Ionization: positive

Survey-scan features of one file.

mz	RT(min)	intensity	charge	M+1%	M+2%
468.455	17.65	2.0e1	-	-	-
741.858	17.66	5.0e1	-	-	-
640.573	17.66	4.0e1	-	-	-
940.796	17.66	2.9e1	-	-	-
686.653	17.67	5.6e1	-	-	-
809.845	17.67	4.9e1	-	-	-
720.729	17.67	4.4e1	-	-	-
1382.739	17.67	4.3e1	-	-	-
1081.815	17.67	2.9e1	-	-	-
990.790	17.67	2.4e1	-	-	-
507.470	17.67	2.4e1	-	-	-
872.803	17.67	2.3e1	-	-	-
476.435	17.67	1.3e1	-	-	-
1178.788	17.67	6.6e1	-	-	-
1246.767	17.67	6.3e1	-	-	-
523.494	17.67	3.7e1	-	-	-
1149.774	17.67	3.5e1	-	-	-
713.672	17.67	3.2e1	-	-	-
105.955	17.67	2.0e1	-	-	-
587.520	17.68	5.7e1	-	-	-
600.532	17.68	5.5e1	-	-	-
1314.753	17.68	5.2e1	-	-	-
663.653	17.68	5.2e1	-	-	-
730.713	17.68	4.7e1	1	44	-
945.825	17.68	4.3e1	-	-	-
671.610	17.68	3.4e1	-	-	-
1450.691	17.68	3.2e1	-	-	-
545.467	17.68	3.2e1	-	-	-
802.783	17.69	6.4e1	-	-	-
698.659	17.69	4.9e1	-	-	-
532.489	17.69	4.1e1	-	-	-
242.926	17.69	3.9e1	-	-	-
1006.754	17.69	3.5e1	-	-	-
509.485	17.69	3.4e1	-	-	-
1144.769	17.69	2.5e1	-	-	-
443.332	17.69	2.3e1	-	-	-
808.816	17.69	1.7e1	-	-	-
673.624	17.70	5.1e1	-	-	-
809.855	17.70	5.1e1	-	-	-
555.557	17.70	4.4e1	-	-	-
771.847	17.70	4.3e1	-	-	-
938.773	17.70	4.2e1	-	-	-
715.678	17.70	2.9e1	-	-	-
1215.751	17.70	2.9e1	-	-	-
1217.781	17.70	2.8e1	-	-	-
1382.717	17.70	2.5e1	-	-	-
635.876	17.70	2.4e1	-	-	-
567.885	17.70	2.3e1	-	-	-
567.568	17.71	6.6e1	-	-	-
537.910	17.71	4.5e1	-	-	-
494.469	17.71	3.5e1	-	-	-
699.640	17.71	3.1e1	-	-	-
694.493	17.71	2.8e1	-	-	-
499.903	17.71	2.3e1	-	-	-
800.797	17.71	1.7e1	-	-	-
469.921	17.72	6.3e1	-	-	-
627.557	17.72	5.0e1	-	-	-
573.513	17.72	4.9e1	-	-	-
484.484	17.72	3.4e1	-	-	-
504.447	17.72	3.1e1	-	-	-
818.748	17.72	1.6e1	-	-	-
508.486	17.72	5.5e1	-	-	-
586.519	17.72	5.3e1	-	-	-
657.602	17.72	5.0e1	-	-	-
571.498	17.72	3.5e1	-	-	-
597.495	17.72	2.6e1	-	-	-
725.662	17.72	2.2e1	-	-	-
483.459	17.72	2.1e1	-	-	-
528.431	17.72	1.9e1	-	-	-
649.517	17.72	1.8e1	-	-	-
712.663	17.73	4.2e1	-	-	-
559.488	17.73	3.8e1	-	-	-
740.711	17.73	3.1e1	-	-	-
530.826	17.73	2.6e1	-	-	-
680.678	17.74	6.6e1	-	-	-
647.625	17.74	6.4e1	-	-	-
575.532	17.74	6.3e1	-	-	-
675.640	17.74	6.0e1	-	-	-
572.513	17.74	5.9e1	-	-	-
661.636	17.74	5.7e1	-	-	-
520.485	17.74	5.6e1	-	-	-
720.734	17.74	4.5e1	-	-	-
557.471	17.74	3.2e1	-	-	-
480.449	17.74	2.9e1	-	-	-
456.444	17.74	2.1e1	-	-	-
916.834	17.74	1.5e1	-	-	-
615.549	17.75	6.8e1	-	-	-
597.610	17.75	6.7e1	-	-	-
734.779	17.75	6.3e1	-	-	-
551.529	17.75	6.2e1	-	-	-
546.495	17.75	5.9e1	-	-	-
535.488	17.75	5.2e1	-	-	-
558.492	17.75	4.8e1	-	-	-
732.736	17.75	4.3e1	-	-	-
514.517	17.75	3.3e1	-	-	-
923.799	17.75	1.8e1	-	-	-
649.637	17.76	7.0e1	-	-	-
510.504	17.76	6.5e1	-	-	-
600.546	17.76	6.3e1	-	-	-
522.493	17.76	6.1e1	-	-	-
